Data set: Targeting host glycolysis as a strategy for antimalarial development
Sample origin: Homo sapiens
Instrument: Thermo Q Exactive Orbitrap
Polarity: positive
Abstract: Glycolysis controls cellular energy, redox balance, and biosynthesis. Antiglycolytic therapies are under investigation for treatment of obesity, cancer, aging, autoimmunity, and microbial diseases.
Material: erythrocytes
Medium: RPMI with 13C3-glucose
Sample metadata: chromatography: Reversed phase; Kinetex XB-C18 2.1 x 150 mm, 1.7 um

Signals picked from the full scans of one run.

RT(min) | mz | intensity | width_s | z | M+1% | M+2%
2.74 | 191.107 | 5.1e4 | 5 | - | - | -
2.75 | 105.037 | 1.8e5 | 32 | - | - | -
2.80 | 178.058 | 5.5e4 | 5 | - | - | -
2.81 | 129.055 | 1.0e5 | 45 | - | - | -
2.81 | 257.247 | 5.6e4 | 16 | - | - | -
2.82 | 79.030 | 2.4e5 | 3 | - | - | -
2.82 | 131.123 | 7.6e4 | 12 | - | - | -
2.82 | 327.008 | 7.3e4 | 18 | - | - | -
2.82 | 108.081 | 7.0e4 | 19 | - | - | -
2.82 | 201.139 | 6.3e4 | 11 | - | - | -
2.82 | 165.128 | 6.2e4 | 8 | - | - | -
2.82 | 211.206 | 5.9e4 | 7 | - | - | -
2.82 | 191.179 | 5.8e4 | 6 | - | - | -
2.83 | 126.103 | 5.1e4 | 8 | - | - | -
2.83 | 154.050 | 5.0e4 | 7 | - | - | -
2.84 | 189.066 | 5.7e4 | 14 | - | - | -
2.85 | 73.048 | 6.5e4 | 5 | - | - | -
2.85 | 71.086 | 6.2e4 | 23 | - | - | -
2.85 | 263.053 | 5.9e4 | 14 | - | - | -
2.85 | 149.117 | 5.3e4 | 5 | - | - | -
2.87 | 151.148 | 5.4e4 | 5 | - | - | -
2.87 | 197.117 | 5.0e4 | 7 | - | - | -
2.89 | 151.087 | 5.8e4 | 4 | - | - | -
2.89 | 133.086 | 5.4e4 | 8 | - | - | -
2.89 | 156.077 | 5.1e4 | 15 | - | - | -
2.89 | 67.055 | 4.9e4 | 13 | - | - | -
2.89 | 116.972 | 4.8e4 | 5 | - | - | -
2.89 | 113.000 | 4.8e4 | 13 | - | - | -
